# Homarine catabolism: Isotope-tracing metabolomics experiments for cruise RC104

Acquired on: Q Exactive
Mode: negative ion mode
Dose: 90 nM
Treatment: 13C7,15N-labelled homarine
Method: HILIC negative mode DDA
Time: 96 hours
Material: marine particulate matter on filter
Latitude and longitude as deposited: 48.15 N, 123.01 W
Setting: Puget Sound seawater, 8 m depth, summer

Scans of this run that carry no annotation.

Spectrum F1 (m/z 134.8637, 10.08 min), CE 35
75.008	1
99.925	1
134.864	100

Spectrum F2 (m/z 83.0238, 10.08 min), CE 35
82.953	36
83.024	100

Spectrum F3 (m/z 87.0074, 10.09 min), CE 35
60.906	13
61.970	13
73.103	13
84.029	13
87.008	100

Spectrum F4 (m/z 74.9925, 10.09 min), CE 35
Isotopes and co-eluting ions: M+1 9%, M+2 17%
59.966	1
72.992	1
74.993	100

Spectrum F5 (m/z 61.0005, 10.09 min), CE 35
60.992	100

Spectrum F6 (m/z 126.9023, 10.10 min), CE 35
51.349	3
60.335	3
60.925	4
64.235	4
68.573	3
69.854	4
107.438	3
107.559	3
114.332	4
121.336	3
126.902	100

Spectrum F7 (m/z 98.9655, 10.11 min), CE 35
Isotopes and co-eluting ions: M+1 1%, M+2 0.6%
60.992	100
73.972	64
84.079	88
96.020	60

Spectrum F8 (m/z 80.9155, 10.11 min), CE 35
80.916	100
80.964	1
81.044	1

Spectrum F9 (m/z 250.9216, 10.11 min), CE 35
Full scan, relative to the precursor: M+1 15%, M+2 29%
72.942	5
80.964	4
94.980	40
140.907	4
172.934	6
176.970	10
212.948	73
214.945	100

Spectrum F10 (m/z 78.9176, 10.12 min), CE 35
78.918	100
78.958	1

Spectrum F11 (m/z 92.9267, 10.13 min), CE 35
65.013	2
65.997	1
73.010	2
74.989	1
92.927	100

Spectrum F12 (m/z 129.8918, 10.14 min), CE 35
65.013	2
72.896	1
129.892	100

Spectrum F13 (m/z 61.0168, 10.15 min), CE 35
60.992	100

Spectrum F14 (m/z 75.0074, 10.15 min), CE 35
59.966	4
72.992	6
75.007	100

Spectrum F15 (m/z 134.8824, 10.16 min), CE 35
72.992	1
75.007	14
89.023	1
99.925	3
134.882	100

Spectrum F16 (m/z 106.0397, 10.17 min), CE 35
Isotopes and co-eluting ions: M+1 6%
59.995	3
64.018	11
65.013	15
104.143	1
106.040	100

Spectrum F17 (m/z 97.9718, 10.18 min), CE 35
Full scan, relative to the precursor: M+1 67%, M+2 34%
53.060	42
65.065	44
70.029	53
97.971	100

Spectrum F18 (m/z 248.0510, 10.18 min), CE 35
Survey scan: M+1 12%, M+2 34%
58.987	4
70.992	4
79.956	13
81.068	4
94.980	31
138.910	12
166.053	70
166.898	4
168.049	8
170.936	6
196.064	91
198.060	15
202.794	5
209.097	5
209.948	4
211.942	19
211.964	100
212.938	9
212.948	58
248.054	14

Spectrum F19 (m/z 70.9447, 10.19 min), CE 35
51.459	6
70.945	100

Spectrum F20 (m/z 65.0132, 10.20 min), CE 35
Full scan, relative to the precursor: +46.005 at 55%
53.555	1
54.320	1
54.397	1
55.570	2
58.294	1
59.069	2
65.013	100

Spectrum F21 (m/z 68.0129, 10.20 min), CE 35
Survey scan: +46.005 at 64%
50.002	34
55.683	2
59.655	2
65.997	3
68.013	100

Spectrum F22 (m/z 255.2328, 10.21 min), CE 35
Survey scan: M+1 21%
154.017	1
198.954	2
255.233	100

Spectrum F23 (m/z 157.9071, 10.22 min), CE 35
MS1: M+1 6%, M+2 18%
61.987	100
92.049	4
157.907	70

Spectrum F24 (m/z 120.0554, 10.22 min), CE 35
61.987	13
79.029	5
79.956	8
84.069	4
107.030	4
114.990	4
120.056	100

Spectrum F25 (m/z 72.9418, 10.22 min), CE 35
50.707	5
51.182	4
57.838	5
63.953	5
64.621	5
72.942	100

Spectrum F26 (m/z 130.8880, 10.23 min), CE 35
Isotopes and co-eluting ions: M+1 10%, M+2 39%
87.044	1
89.013	1
130.888	100

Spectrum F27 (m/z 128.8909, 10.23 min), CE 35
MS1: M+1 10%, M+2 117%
128.891	100

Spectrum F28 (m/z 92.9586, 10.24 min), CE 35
65.013	23
73.010	13
76.926	10
92.959	100

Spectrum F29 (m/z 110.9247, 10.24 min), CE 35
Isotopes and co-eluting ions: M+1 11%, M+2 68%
62.061	1
68.013	1
93.076	1
110.925	100

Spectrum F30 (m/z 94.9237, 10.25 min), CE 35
76.969	100
79.956	3
94.924	11
